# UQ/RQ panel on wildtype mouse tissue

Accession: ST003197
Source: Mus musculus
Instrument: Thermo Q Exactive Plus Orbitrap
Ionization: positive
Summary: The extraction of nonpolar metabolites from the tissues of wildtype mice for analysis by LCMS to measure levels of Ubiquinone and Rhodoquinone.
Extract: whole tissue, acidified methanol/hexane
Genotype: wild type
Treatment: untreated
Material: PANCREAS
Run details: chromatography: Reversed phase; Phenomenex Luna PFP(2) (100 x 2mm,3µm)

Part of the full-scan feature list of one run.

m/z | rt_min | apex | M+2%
680.480 | 4.70 | 8.4e6 | 12
708.511 | 4.70 | 5.6e6 | 13
736.542 | 4.70 | 2.2e6 | 14
685.436 | 4.70 | 1.8e6 | 11
607.391 | 4.70 | 6.7e5 | 11
762.559 | 4.70 | 3.7e5 | 30
726.460 | 4.70 | 2.5e5 | 15
792.600 | 4.70 | 2.3e5 | -
836.570 | 4.70 | 2.0e5 | 28
722.517 | 4.70 | 1.7e5 | -
807.405 | 4.70 | 1.6e5 | -
663.220 | 4.70 | 1.5e5 | -
663.688 | 4.70 | 1.4e5 | -
732.939 | 4.70 | 1.4e5 | -
975.769 | 4.70 | 1.3e5 | 33
797.377 | 4.70 | 1.3e5 | 52
812.702 | 4.70 | 1.3e5 | -
806.405 | 4.70 | 1.0e5 | -
796.376 | 4.70 | 7.4e4 | -
849.595 | 4.70 | 6.7e4 | -
706.499 | 4.70 | 6.5e4 | -
766.379 | 4.70 | 6.4e4 | -
813.716 | 4.70 | 6.4e4 | -
774.568 | 4.70 | 5.5e4 | -
775.565 | 4.70 | 5.1e4 | -
663.756 | 4.70 | 5.0e4 | -
796.541 | 4.70 | 4.9e4 | -
663.153 | 4.70 | 4.9e4 | -
776.565 | 4.70 | 4.8e4 | -
731.497 | 4.71 | 1.9e5 | -
794.686 | 4.71 | 4.5e4 | -
833.592 | 4.72 | 7.8e4 | -
834.701 | 4.72 | 6.2e4 | -
632.588 | 4.73 | 8.6e4 | -
690.629 | 4.75 | 5.8e4 | -
658.601 | 4.75 | 4.3e4 | -
686.402 | 4.79 | 9.1e4 | -
748.669 | 4.79 | 4.8e4 | -
893.721 | 4.79 | 4.7e4 | -
646.614 | 4.80 | 3.1e6 | 11
628.604 | 4.80 | 2.0e6 | 13
668.596 | 4.80 | 5.6e5 | 11
738.506 | 4.80 | 1.1e5 | -
730.422 | 4.80 | 1.0e5 | -
684.570 | 4.80 | 7.3e4 | -
615.575 | 4.80 | 5.0e4 | -
739.508 | 4.81 | 1.1e5 | -
749.538 | 4.81 | 5.0e4 | -
703.536 | 4.81 | 4.5e4 | -
672.625 | 4.82 | 7.8e4 | -
616.572 | 4.82 | 6.4e4 | -
620.599 | 4.84 | 4.9e5 | 12
602.588 | 4.84 | 3.2e5 | -
704.642 | 4.85 | 6.6e4 | 26
660.619 | 4.92 | 1.1e5 | -
998.289 | 4.92 | 5.9e4 | -
634.615 | 4.95 | 2.2e5 | 16
616.598 | 4.95 | 1.6e5 | 13
750.407 | 4.96 | 1.8e5 | 44
647.461 | 4.96 | 1.0e5 | -
608.601 | 4.96 | 9.6e4 | -
610.186 | 4.99 | 1.7e6 | 44
603.523 | 4.99 | 2.2e5 | 16
631.115 | 4.99 | 1.5e5 | 53
610.627 | 5.00 | 3.9e5 | -
652.638 | 5.02 | 5.4e4 | -
771.611 | 5.02 | 4.8e4 | -
612.610 | 5.03 | 1.7e5 | -
741.525 | 5.03 | 1.1e5 | -
677.091 | 5.03 | 8.4e4 | -
750.548 | 5.03 | 7.1e4 | -
648.630 | 5.04 | 3.5e6 | 12
630.619 | 5.04 | 2.2e6 | 12
670.612 | 5.04 | 4.4e5 | 11
742.524 | 5.04 | 1.0e5 | 32
751.554 | 5.04 | 8.6e4 | -
740.522 | 5.04 | 8.2e4 | -
674.642 | 5.05 | 1.2e5 | -
656.635 | 5.05 | 5.4e4 | 20
638.660 | 5.06 | 1.0e5 | -
909.704 | 5.06 | 5.1e4 | -
797.651 | 5.06 | 4.8e4 | -
644.599 | 5.09 | 5.7e4 | -
622.615 | 5.10 | 6.4e5 | 12
604.606 | 5.10 | 4.5e5 | 10
686.397 | 5.16 | 9.6e4 | -
642.370 | 5.16 | 9.4e4 | -
824.659 | 5.19 | 5.0e4 | -
662.646 | 5.22 | 6.8e4 | -
644.627 | 5.26 | 5.0e4 | -
636.631 | 5.27 | 3.2e5 | -
618.620 | 5.27 | 2.0e5 | 13
638.657 | 5.28 | 1.4e5 | -
869.721 | 5.31 | 7.3e4 | -
864.773 | 5.32 | 5.9e4 | -
843.710 | 5.32 | 5.4e4 | -
684.204 | 5.34 | 8.8e5 | 53
705.133 | 5.34 | 7.3e4 | 63
890.790 | 5.35 | 5.4e4 | -
762.604 | 5.36 | 4.6e4 | -
615.580 | 5.37 | 5.1e5 | 10
793.614 | 5.37 | 2.8e5 | -
895.732 | 5.37 | 9.2e4 | -
631.544 | 5.37 | 8.2e4 | -
676.662 | 5.38 | 8.7e4 | 14
658.647 | 5.38 | 5.2e4 | -
628.375 | 5.40 | 1.1e5 | 9
639.662 | 5.40 | 5.7e4 | -
891.680 | 5.40 | 5.1e4 | -
909.702 | 5.41 | 6.5e4 | -
614.624 | 5.42 | 7.4e4 | -
911.717 | 5.42 | 5.7e4 | -
841.696 | 5.42 | 5.0e4 | -
883.685 | 5.42 | 4.9e4 | -
884.698 | 5.42 | 4.5e4 | -
893.718 | 5.43 | 9.5e4 | -
867.706 | 5.43 | 9.0e4 | -
862.753 | 5.43 | 6.6e4 | -
919.735 | 5.43 | 5.2e4 | -
650.646 | 5.44 | 1.4e6 | 12
632.636 | 5.44 | 8.9e5 | 13
672.627 | 5.44 | 1.1e5 | 15
753.575 | 5.44 | 5.2e4 | -
699.598 | 5.45 | 9.6e4 | 17
888.776 | 5.45 | 5.9e4 | -
721.586 | 5.46 | 6.2e4 | -
833.583 | 5.56 | 8.0e4 | 56
795.632 | 5.57 | 1.3e5 | -
812.656 | 5.57 | 9.9e4 | 35
796.647 | 5.57 | 8.0e4 | -
817.609 | 5.57 | 5.4e4 | 40
717.433 | 5.58 | 4.3e4 | -
894.743 | 5.60 | 7.7e4 | -
915.675 | 5.60 | 5.0e4 | -
871.740 | 5.61 | 6.0e4 | -
868.731 | 5.61 | 4.9e4 | -
808.603 | 5.65 | 7.6e4 | 54
664.657 | 5.67 | 5.9e4 | 19
893.705 | 5.68 | 7.5e4 | -
894.730 | 5.68 | 6.5e4 | -
919.719 | 5.68 | 4.4e4 | -
890.796 | 5.70 | 4.8e4 | -
869.724 | 5.76 | 6.7e4 | -
895.738 | 5.78 | 1.0e5 | -
764.518 | 5.78 | 4.9e4 | -
894.750 | 5.81 | 7.1e4 | -
915.682 | 5.82 | 7.8e4 | -
899.713 | 5.82 | 4.4e4 | -
946.789 | 5.83 | 7.2e4 | 35
967.711 | 5.83 | 6.3e4 | 37
941.699 | 5.84 | 1.3e5 | 32
920.770 | 5.84 | 1.2e5 | 37
925.730 | 5.84 | 7.8e4 | -
896.768 | 5.94 | 1.6e5 | 27
901.726 | 5.94 | 1.3e5 | 25
917.697 | 5.94 | 1.1e5 | -
875.710 | 5.94 | 9.1e4 | -
844.742 | 5.94 | 7.1e4 | -
865.665 | 5.94 | 6.6e4 | -
849.696 | 5.94 | 6.4e4 | -
794.645 | 5.95 | 6.0e4 | -
891.680 | 5.97 | 9.5e4 | -
870.755 | 5.98 | 1.2e5 | -
876.711 | 5.98 | 6.0e4 | -
758.223 | 5.99 | 5.2e5 | 65
810.689 | 6.05 | 6.2e4 | -
808.662 | 6.06 | 3.0e5 | -
612.605 | 6.08 | 7.9e4 | -
610.582 | 6.11 | 5.8e4 | -
641.591 | 6.15 | 6.2e4 | -
640.589 | 6.19 | 1.4e5 | -
610.576 | 6.23 | 7.2e4 | -
969.732 | 6.25 | 4.7e4 | 43
943.716 | 6.26 | 1.1e5 | 31
922.789 | 6.26 | 9.5e4 | -
927.742 | 6.27 | 8.7e4 | 35
948.806 | 6.28 | 4.6e4 | -
897.765 | 6.29 | 5.7e4 | -
901.724 | 6.30 | 6.6e4 | -
903.743 | 6.37 | 2.2e5 | 21
919.716 | 6.37 | 1.8e5 | -
898.788 | 6.37 | 1.6e5 | -
872.773 | 6.39 | 2.0e5 | 23
851.714 | 6.39 | 1.4e5 | 22
846.758 | 6.39 | 1.0e5 | 29
861.478 | 6.39 | 5.2e4 | -
879.755 | 6.39 | 4.9e4 | -
893.702 | 6.40 | 2.3e5 | -
612.611 | 6.40 | 1.6e5 | -
867.686 | 6.40 | 1.6e5 | -
669.423 | 6.40 | 7.6e4 | -
842.676 | 6.40 | 5.4e4 | -
818.464 | 6.40 | 5.2e4 | -
877.727 | 6.41 | 2.8e5 | 11
820.740 | 6.41 | 5.8e4 | -
841.675 | 6.43 | 7.6e4 | -
713.447 | 6.43 | 5.9e4 | -
825.699 | 6.44 | 7.1e4 | -
665.464 | 6.59 | 4.3e4 | -
610.574 | 6.62 | 6.3e4 | -
638.608 | 6.67 | 1.5e5 | -
668.620 | 6.68 | 2.0e5 | 13
879.630 | 6.70 | 6.2e4 | -
664.624 | 6.70 | 4.4e4 | -
696.651 | 6.76 | 1.9e5 | 13
667.644 | 6.81 | 4.5e4 | -
923.757 | 6.84 | 4.5e4 | -
900.805 | 6.85 | 1.4e5 | -
905.761 | 6.86 | 2.3e5 | -
907.783 | 6.86 | 4.7e4 | -
921.734 | 6.87 | 1.5e5 | -
875.792 | 6.87 | 1.2e5 | -
895.717 | 6.88 | 2.8e5 | 32
879.758 | 6.90 | 2.9e5 | 18
874.789 | 6.90 | 1.9e5 | -
869.702 | 6.90 | 1.6e5 | -
876.799 | 6.90 | 4.7e4 | -
666.640 | 6.92 | 9.0e4 | -
832.242 | 6.93 | 3.4e5 | 70
848.773 | 6.93 | 1.1e5 | 26
853.728 | 6.95 | 2.1e5 | 19
870.706 | 6.96 | 9.2e4 | -
827.715 | 6.96 | 6.6e4 | -
843.693 | 6.97 | 5.4e4 | -
907.782 | 7.42 | 1.7e5 | -
902.824 | 7.43 | 8.4e4 | -
923.755 | 7.46 | 1.2e5 | 30
897.734 | 7.47 | 1.8e5 | 30
876.805 | 7.47 | 1.1e5 | -
881.762 | 7.48 | 2.2e5 | -
855.746 | 7.60 | 1.1e5 | -
850.790 | 7.60 | 5.2e4 | 20
871.719 | 7.61 | 1.1e5 | 25
615.574 | 7.89 | 4.9e4 | -
615.574 | 8.07 | 4.6e4 | -
906.261 | 8.17 | 1.2e5 | 82
615.583 | 8.24 | 4.3e4 | -
925.771 | 8.28 | 6.9e4 | 42
909.812 | 8.31 | 5.0e4 | -
893.711 | 9.53 | 4.8e4 | -
909.697 | 9.53 | 4.4e4 | -
686.401 | 9.62 | 5.8e4 | -
615.575 | 9.70 | 7.1e4 | -
786.500 | 9.70 | 2.5e5 | -
770.508 | 9.70 | 6.0e4 | -
610.627 | 9.70 | 5.0e4 | -
810.597 | 9.71 | 2.1e5 | -
815.532 | 9.71 | 4.7e4 | -
738.509 | 9.71 | 1.4e6 | -
772.528 | 9.71 | 8.0e5 | 13
790.643 | 9.71 | 2.3e5 | -
838.642 | 9.71 | 1.4e5 | -
891.547 | 9.71 | 1.2e5 | -
833.420 | 9.71 | 6.8e4 | -
980.372 | 9.71 | 6.5e4 | 53
881.519 | 9.71 | 5.5e4 | -
960.327 | 9.71 | 5.1e4 | -
777.536 | 9.71 | 4.9e4 | -
834.606 | 9.71 | 4.4e4 | -
779.974 | 9.71 | 4.4e4 | -
714.509 | 9.71 | 3.0e5 | -
816.660 | 9.71 | 2.3e5 | -
746.492 | 9.71 | 1.6e5 | -
795.415 | 9.71 | 1.1e5 | -
696.500 | 9.71 | 1.0e5 | -
829.446 | 9.71 | 9.6e4 | -
842.676 | 9.71 | 8.3e4 | -
776.523 | 9.71 | 8.2e4 | -
812.641 | 9.71 | 7.4e4 | -
796.430 | 9.71 | 7.4e4 | -
784.630 | 9.71 | 6.7e4 | -
815.669 | 9.71 | 6.0e4 | -
808.441 | 9.71 | 4.8e4 | -
730.575 | 9.71 | 6.6e4 | 40
797.447 | 9.71 | 5.6e4 | -
921.347 | 9.71 | 4.3e4 | -
758.607 | 9.72 | 2.0e5 | -
834.455 | 9.72 | 6.2e4 | -
825.432 | 9.72 | 6.0e4 | -
928.775 | 9.72 | 4.9e4 | -
855.480 | 9.72 | 4.5e4 | -
954.363 | 9.72 | 6.5e4 | -
863.504 | 9.72 | 5.4e4 | -
864.505 | 9.72 | 5.3e4 | -
794.436 | 9.72 | 4.6e4 | -
947.563 | 9.73 | 2.7e5 | 34
970.367 | 9.73 | 2.0e5 | -
867.440 | 9.73 | 1.0e5 | -
796.436 | 9.73 | 7.3e4 | -
969.367 | 9.73 | 6.6e4 | -
806.014 | 9.73 | 6.5e4 | -
928.348 | 9.73 | 5.9e4 | -
960.332 | 9.73 | 6.6e4 | -
833.427 | 9.73 | 6.3e4 | -
747.615 | 9.73 | 4.8e4 | -
785.488 | 9.73 | 7.3e4 | -
935.414 | 9.73 | 6.0e4 | 58
967.359 | 9.73 | 4.5e4 | -
809.427 | 9.73 | 4.4e4 | -
779.427 | 9.73 | 1.7e5 | -
805.033 | 9.73 | 8.0e4 | -
800.932 | 9.73 | 5.8e4 | -
916.444 | 9.73 | 5.2e4 | -
955.369 | 9.73 | 5.2e4 | -
813.453 | 9.73 | 4.7e4 | -
835.973 | 9.73 | 4.7e4 | -
981.374 | 9.73 | 4.7e4 | -
962.335 | 9.73 | 4.3e4 | -
806.443 | 9.74 | 1.2e5 | -
834.449 | 9.74 | 9.6e4 | -
856.970 | 9.74 | 8.7e4 | -
843.438 | 9.74 | 8.7e4 | -
851.462 | 9.74 | 8.6e4 | -
869.464 | 9.74 | 7.6e4 | -
951.389 | 9.74 | 7.1e4 | -
768.552 | 9.74 | 6.8e4 | -
881.519 | 9.74 | 6.5e4 | -
855.984 | 9.74 | 6.4e4 | -
825.952 | 9.74 | 4.9e4 | -
817.446 | 9.74 | 4.8e4 | -
972.357 | 9.74 | 4.8e4 | -
979.364 | 9.74 | 4.4e4 | -
821.442 | 9.74 | 7.8e5 | 25
893.460 | 9.74 | 2.6e5 | 29
792.981 | 9.74 | 1.8e5 | -
793.470 | 9.74 | 1.7e5 | -
946.560 | 9.74 | 1.4e5 | -
821.942 | 9.74 | 1.3e5 | -
805.454 | 9.74 | 1.2e5 | -
804.441 | 9.74 | 1.1e5 | -
806.000 | 9.74 | 9.0e4 | -
951.407 | 9.74 | 8.2e4 | -
845.447 | 9.74 | 8.2e4 | -
820.936 | 9.74 | 7.6e4 | -
844.449 | 9.74 | 7.6e4 | -
784.989 | 9.74 | 7.6e4 | -
881.511 | 9.74 | 7.2e4 | -
870.462 | 9.74 | 7.2e4 | -
847.965 | 9.74 | 6.7e4 | 60
775.495 | 9.74 | 5.6e4 | -
815.396 | 9.74 | 4.8e4 | -
862.484 | 9.74 | 4.7e4 | -
781.441 | 9.74 | 4.6e4 | -
968.359 | 9.74 | 4.3e4 | -
820.441 | 9.74 | 4.7e5 | -
848.464 | 9.74 | 2.2e5 | 29
847.461 | 9.74 | 2.1e5 | -
892.463 | 9.74 | 1.3e5 | -
829.479 | 9.74 | 8.8e4 | -
868.447 | 9.74 | 8.0e4 | -
839.930 | 9.74 | 6.7e4 | -
847.980 | 9.74 | 6.5e4 | -
828.461 | 9.74 | 6.1e4 | -
812.940 | 9.74 | 5.8e4 | -
831.433 | 9.74 | 5.8e4 | -
854.452 | 9.74 | 5.7e4 | -
842.970 | 9.74 | 5.7e4 | -
771.979 | 9.74 | 5.6e4 | -
853.965 | 9.74 | 5.3e4 | -
944.517 | 9.74 | 5.1e4 | -
876.481 | 9.74 | 5.1e4 | -
961.338 | 9.74 | 4.8e4 | -
846.986 | 9.74 | 4.6e4 | -
824.949 | 9.74 | 4.6e4 | -
803.474 | 9.74 | 4.4e4 | -
921.375 | 9.74 | 4.3e4 | -
857.417 | 9.74 | 3.2e5 | 73
846.459 | 9.74 | 1.5e5 | -
857.955 | 9.74 | 1.1e5 | -
818.423 | 9.74 | 8.7e4 | -
841.414 | 9.74 | 8.1e4 | -
825.441 | 9.74 | 8.0e4 | 54
861.448 | 9.74 | 7.4e4 | -
864.456 | 9.74 | 6.9e4 | -
785.482 | 9.74 | 6.5e4 | -
886.430 | 9.74 | 5.6e4 | -
833.962 | 9.74 | 5.0e4 | -
850.974 | 9.74 | 4.3e4 | -
884.435 | 9.75 | 1.0e5 | -
885.441 | 9.75 | 9.9e4 | -
832.459 | 9.75 | 5.3e4 | -
839.633 | 9.75 | 5.5e4 | -
806.990 | 9.75 | 4.4e4 | -
778.420 | 9.75 | 8.6e4 | -
856.957 | 9.75 | 6.1e4 | -
866.461 | 9.75 | 5.8e4 | -
763.611 | 9.75 | 4.4e5 | -
786.632 | 9.76 | 1.3e5 | -
805.993 | 9.76 | 8.7e4 | -
829.487 | 9.76 | 7.6e4 | -
784.480 | 9.76 | 6.0e4 | -
875.495 | 9.76 | 5.0e4 | -
855.446 | 9.76 | 4.7e4 | -
817.667 | 9.76 | 1.0e5 | -
787.613 | 9.76 | 6.2e4 | -
774.544 | 9.76 | 6.1e4 | -
736.586 | 9.76 | 5.6e4 | -
813.671 | 9.76 | 4.4e4 | -
828.478 | 9.76 | 6.1e4 | -
776.004 | 9.76 | 5.5e4 | -
